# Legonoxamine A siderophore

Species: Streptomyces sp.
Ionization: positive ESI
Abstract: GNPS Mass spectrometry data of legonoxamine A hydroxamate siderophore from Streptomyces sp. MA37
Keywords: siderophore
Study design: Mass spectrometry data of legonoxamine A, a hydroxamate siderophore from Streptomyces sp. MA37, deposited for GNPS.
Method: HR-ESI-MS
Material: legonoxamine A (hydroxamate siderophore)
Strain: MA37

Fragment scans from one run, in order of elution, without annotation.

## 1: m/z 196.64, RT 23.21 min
196.74 10
196.72 33
196.69 18
196.64 100
196.59 26
196.56 31
196.55 11
89.81 9
87.40 19
87.37 9
83.01 16
73.59 44
73.59 20
55.35 50

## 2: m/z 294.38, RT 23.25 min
294.40 38
242.94 2
221.40 100
202.05 57
201.97 16
196.72 9
196.65 33
196.57 10
177.93 3
109.72 3
87.40 6
84.94 3
83.00 8
73.60 12

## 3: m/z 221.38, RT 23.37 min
221.38 100
202.14 16
202.05 57
201.97 16
196.72 11
196.69 7
196.64 31
196.60 9
196.56 10
87.40 6
83.00 6
73.60 9
73.60 10
73.59 6

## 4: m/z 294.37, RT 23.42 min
294.38 41
221.39 100
210.78 3
208.94 2
202.05 56
196.72 9
196.64 32
196.56 11
183.43 4
102.06 2
87.40 7
83.00 5

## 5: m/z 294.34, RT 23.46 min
294.39 5
294.35 49
294.30 6
221.39 100
202.13 15
202.05 57
201.97 16
196.72 9
196.69 6
196.64 32
196.59 7
196.56 10
87.40 7
73.59 17

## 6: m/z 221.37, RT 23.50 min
221.72 3
221.37 100
221.31 3
202.05 57
196.72 10
196.64 33
196.56 10
112.90 2
110.46 2
87.40 8
87.37 4
83.00 6
73.58 13
72.07 3

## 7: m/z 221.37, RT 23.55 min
221.37 100
202.13 17
202.05 57
201.97 15
196.73 9
196.70 5
196.65 34
196.60 7
196.57 10
183.43 4
87.40 7
83.00 5
73.60 11
73.60 10

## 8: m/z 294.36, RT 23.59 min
294.36 41
221.37 100
216.78 3
202.64 2
202.14 14
202.05 57
201.97 15
196.73 9
196.65 33
196.57 9
191.49 2
183.36 3
87.40 7
83.00 6

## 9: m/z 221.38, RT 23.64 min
221.38 100
202.06 56
196.72 10
196.64 32
196.56 9
192.03 3
182.72 3
98.57 3
87.40 7
83.00 6
73.60 17

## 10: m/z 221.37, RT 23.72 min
221.37 100
202.06 55
196.73 7
196.65 33
196.57 9
183.44 3
170.00 3
114.94 2
97.05 3
89.87 2
87.40 6
83.00 5
73.58 17
64.08 2

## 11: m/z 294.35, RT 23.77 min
294.38 12
294.35 45
221.36 100
202.14 15
202.05 56
201.97 16
196.73 11
196.70 6
196.65 33
196.60 8
196.57 9
87.40 7
83.00 6
73.59 12

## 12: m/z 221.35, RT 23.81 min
221.36 100
202.14 15
202.05 57
196.73 11
196.65 33
196.57 11
183.44 3
148.96 3
89.89 3
87.42 4
87.40 6
83.00 6
73.59 10
64.27 3

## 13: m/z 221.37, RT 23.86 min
221.37 100
202.14 16
202.05 57
201.97 16
196.73 10
196.70 7
196.65 32
196.60 8
196.57 9
196.55 4
87.40 5
83.00 6
73.60 18
55.02 3

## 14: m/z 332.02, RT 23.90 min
332.00 18
294.43 6
294.39 49
294.36 6
221.36 100
202.14 14
202.05 55
201.97 14
196.72 10
196.69 7
196.64 33
196.60 9
196.56 10
87.40 7

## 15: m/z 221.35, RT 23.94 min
221.35 100
202.14 15
202.06 57
201.97 16
196.73 9
196.65 34
196.57 10
130.29 3
124.67 3
110.80 3
87.40 7
87.38 4
83.00 6
73.59 14

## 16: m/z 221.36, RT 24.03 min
221.35 100
202.06 58
201.97 17
196.73 9
196.65 33
196.57 10
164.82 2
112.85 2
87.40 7
83.00 6
73.59 16
65.97 2
61.88 3
54.97 2

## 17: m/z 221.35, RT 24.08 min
221.36 100
202.06 56
196.73 10
196.65 34
183.09 3
179.06 3
162.80 2
155.33 3
90.16 2
87.40 7
85.08 2
83.00 5
73.58 14
67.10 2

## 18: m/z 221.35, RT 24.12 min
221.35 100
202.06 58
196.73 10
196.65 32
196.57 10
196.52 4
183.45 3
182.81 4
161.15 2
131.87 3
111.73 3
87.40 7
83.00 5
73.58 17

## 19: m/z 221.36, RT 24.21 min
221.36 100
202.14 15
202.06 57
201.97 15
196.73 8
196.65 30
196.57 11
183.46 3
89.88 3
87.40 6
83.00 5
73.60 14
53.85 3
51.99 3

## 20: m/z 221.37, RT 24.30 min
221.38 100
202.14 15
202.05 56
201.97 16
196.73 10
196.65 32
196.57 10
183.39 3
115.92 3
87.40 6
83.00 6
73.60 12
62.85 3
60.41 3

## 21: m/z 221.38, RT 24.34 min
221.38 100
202.06 55
196.73 10
196.65 33
196.57 9
183.38 3
134.11 2
125.13 2
87.40 7
85.79 2
83.00 6
73.60 13
57.50 2
51.03 2

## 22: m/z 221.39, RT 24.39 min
221.39 100
208.23 3
206.21 3
202.05 56
201.97 16
196.73 11
196.65 33
196.57 9
183.45 3
172.90 2
138.00 3
87.40 8
83.00 6
73.60 11

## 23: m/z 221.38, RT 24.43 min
221.38 100
202.14 15
202.06 56
201.97 15
196.73 9
196.65 32
196.57 9
183.45 4
183.02 3
180.79 3
118.16 2
87.40 8
83.00 5
73.60 18

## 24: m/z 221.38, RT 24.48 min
221.38 100
202.06 58
196.74 9
196.66 35
184.59 3
183.02 3
140.43 3
87.40 7
83.00 5
73.60 18
59.99 2
58.80 3
54.37 2

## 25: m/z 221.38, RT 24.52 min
221.39 100
211.08 2
202.06 57
196.74 10
196.66 32
196.58 10
167.96 2
140.43 3
128.11 3
125.09 3
106.95 2
87.40 6
83.01 7
73.59 11

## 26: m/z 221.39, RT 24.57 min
221.39 100
202.49 3
202.14 16
202.05 56
201.97 15
196.74 9
196.66 33
196.58 10
183.01 3
159.11 2
95.10 2
87.40 8
83.00 5
73.60 15

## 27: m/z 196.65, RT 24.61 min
196.73 29
196.70 13
196.65 100
196.62 16
196.60 26
196.57 30
196.55 13
183.44 12
87.41 10
87.40 21
83.00 15
73.60 53
73.60 11
55.35 52

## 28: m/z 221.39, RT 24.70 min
221.42 5
221.39 100
221.37 6
202.14 16
202.05 57
201.97 16
196.73 11
196.70 8
196.65 32
196.60 9
196.57 10
87.40 6
83.01 6
73.60 16

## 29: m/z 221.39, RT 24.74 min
221.39 100
202.05 54
196.73 11
196.66 32
196.58 9
183.43 4
124.14 2
119.92 2
89.89 2
87.40 7
83.00 6
73.60 15

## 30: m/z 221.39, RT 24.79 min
221.39 100
202.13 15
202.05 58
201.97 14
196.73 10
196.70 6
196.65 33
196.62 4
196.61 9
196.57 10
87.42 5
87.40 7
83.01 5
73.60 16

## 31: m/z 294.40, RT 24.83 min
294.39 47
221.39 100
202.14 15
202.05 55
196.73 10
196.65 32
196.57 11
183.21 3
182.56 2
176.25 3
91.86 3
87.40 7
83.00 6
73.60 15

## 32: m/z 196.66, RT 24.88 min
196.73 31
196.70 16
196.65 100
196.60 20
196.57 30
196.55 14
87.42 11
87.40 24
87.38 11
83.00 21
73.60 53
73.60 9
65.81 9
55.35 49

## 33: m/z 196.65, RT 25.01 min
196.73 28
196.70 21
196.67 10
196.65 100
196.60 19
196.57 28
196.55 11
106.53 9
87.42 12
87.40 23
87.38 8
83.01 20
73.60 51
55.35 48

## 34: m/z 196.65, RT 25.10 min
196.73 27
196.70 13
196.65 100
196.60 26
196.57 24
196.52 8
186.94 8
183.60 8
94.67 8
87.42 13
87.40 21
83.01 18
73.60 49
55.35 47

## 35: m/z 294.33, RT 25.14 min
294.35 45
221.39 100
202.05 57
201.96 14
196.73 10
196.65 33
196.57 11
183.42 4
183.13 2
140.46 3
89.09 3
87.40 8
83.01 5
73.59 14

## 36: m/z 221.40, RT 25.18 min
221.40 100
202.13 16
202.05 58
201.96 15
196.73 9
196.70 7
196.65 32
196.60 9
196.57 11
196.55 5
87.40 7
83.01 6
73.59 10
73.58 10

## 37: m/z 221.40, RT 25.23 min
221.40 100
202.13 16
202.05 57
201.96 15
196.73 10
196.65 32
196.57 10
182.71 3
158.10 3
109.17 3
89.89 3
87.40 7
83.01 6
73.58 15

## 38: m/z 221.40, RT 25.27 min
221.39 100
202.13 15
202.04 56
201.96 15
196.73 10
196.65 32
196.60 9
196.57 10
87.40 6
83.01 7
73.59 5
73.59 6
73.58 9
73.58 5

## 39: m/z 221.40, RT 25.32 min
221.40 100
202.05 55
201.96 15
196.73 10
196.65 32
196.57 9
183.43 3
171.53 3
87.40 8
85.92 3
83.00 6
73.59 14
71.10 3
53.19 3

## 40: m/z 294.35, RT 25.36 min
294.36 47
221.40 100
202.13 17
202.05 57
201.97 15
196.74 4
196.73 9
196.70 8
196.65 32
196.60 7
196.57 11
87.40 7
83.01 7
73.59 16

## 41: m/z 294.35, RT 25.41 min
294.32 48
241.12 3
221.41 100
211.79 3
202.13 16
202.05 56
201.97 16
196.73 10
196.65 32
196.57 10
183.43 3
87.40 6
83.01 5
73.58 16

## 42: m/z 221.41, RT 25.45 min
221.41 100
202.13 14
202.05 58
201.96 15
196.73 11
196.70 5
196.65 34
196.60 7
196.57 9
87.40 7
87.37 5
83.01 7
73.60 3
73.59 16

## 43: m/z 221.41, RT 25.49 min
221.41 100
202.13 15
202.05 55
201.97 17
196.73 9
196.70 5
196.65 33
196.57 11
182.71 4
93.64 3
87.40 6
83.01 7
73.59 13
60.00 3

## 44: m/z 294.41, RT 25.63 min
294.41 46
221.39 100
202.13 13
202.05 57
201.97 15
196.73 12
196.70 4
196.65 33
196.60 9
196.57 9
87.40 7
83.00 6
73.60 14
73.60 6

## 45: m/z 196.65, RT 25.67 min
196.75 12
196.73 30
196.70 13
196.65 100
196.62 18
196.60 21
196.57 34
183.50 10
183.43 12
87.42 10
87.40 22
83.00 19
73.60 52
55.34 51

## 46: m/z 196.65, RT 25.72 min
196.73 31
196.70 13
196.65 100
196.60 27
196.57 28
183.42 14
89.56 11
87.40 20
87.38 11
83.00 18
73.60 21
73.60 43
64.53 10
55.34 53

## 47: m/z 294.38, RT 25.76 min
294.38 48
233.07 3
221.37 100
206.13 3
202.05 58
196.73 10
196.65 34
196.57 11
142.80 3
103.03 2
97.15 3
87.40 7
83.00 6
73.60 16

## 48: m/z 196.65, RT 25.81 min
196.73 33
196.65 100
196.57 28
130.27 8
88.20 9
87.40 23
87.38 9
83.00 15
73.61 40
55.34 48

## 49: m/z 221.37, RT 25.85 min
221.38 100
202.13 14
202.05 58
201.96 16
196.73 11
196.70 6
196.65 35
196.60 8
196.57 9
196.52 4
87.40 7
87.38 4
83.00 6
73.60 17

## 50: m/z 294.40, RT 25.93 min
294.38 51
272.86 3
235.24 3
221.39 100
202.04 56
196.73 10
196.65 32
196.57 10
183.43 3
140.14 3
87.40 8
83.00 6
81.05 3
73.59 18

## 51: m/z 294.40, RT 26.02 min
294.39 48
221.43 4
221.40 100
202.13 16
202.05 56
201.96 14
196.73 10
196.70 6
196.65 32
196.60 9
196.57 9
87.40 6
83.01 5
73.60 17

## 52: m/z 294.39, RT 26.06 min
294.38 49
294.28 3
278.30 2
221.39 100
202.13 16
202.05 56
199.92 2
196.73 10
196.65 32
196.57 9
87.40 5
84.09 2
83.01 5
73.59 17

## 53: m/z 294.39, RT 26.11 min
294.42 12
294.40 16
294.37 37
221.42 7
221.40 100
202.13 15
202.05 58
201.96 16
196.73 9
196.70 7
196.65 34
196.60 7
196.57 10
73.60 6

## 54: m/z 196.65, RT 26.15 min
196.73 30
196.65 100
196.57 35
184.89 9
140.41 9
129.09 8
125.85 9
87.40 20
83.00 20
73.59 35
56.93 7
55.35 52

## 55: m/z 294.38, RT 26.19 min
294.42 10
294.39 48
221.40 100
202.13 15
202.05 57
201.96 15
196.73 9
196.70 8
196.65 32
196.60 8
196.57 10
87.40 8
83.01 5
73.60 14

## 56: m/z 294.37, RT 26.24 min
294.37 47
287.92 3
235.32 3
221.40 100
202.13 15
202.05 57
196.73 11
196.65 33
196.57 10
183.42 3
140.45 4
87.40 5
83.00 5
73.59 15

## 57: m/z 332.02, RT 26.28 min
332.01 19
294.39 48
221.39 100
221.37 7
202.13 16
202.05 56
201.97 17
196.73 9
196.70 5
196.65 34
196.60 8
196.57 10
87.40 9
83.00 6

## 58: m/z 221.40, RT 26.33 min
221.40 100
202.05 56
196.73 12
196.65 33
196.57 9
183.42 3
155.92 3
107.77 3
89.91 2
89.86 3
87.40 7
83.00 5
78.91 2
73.59 12

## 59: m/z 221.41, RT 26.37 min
221.41 100
218.84 2
202.05 56
196.73 11
196.65 32
196.57 10
183.43 3
89.89 3
87.40 7
83.00 7
73.60 15

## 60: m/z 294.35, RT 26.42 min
294.37 45
221.40 100
221.37 3
202.13 16
202.05 58
201.97 16
196.73 11
196.70 6
196.65 32
196.60 7
196.57 9
87.40 5
87.37 5
83.00 6
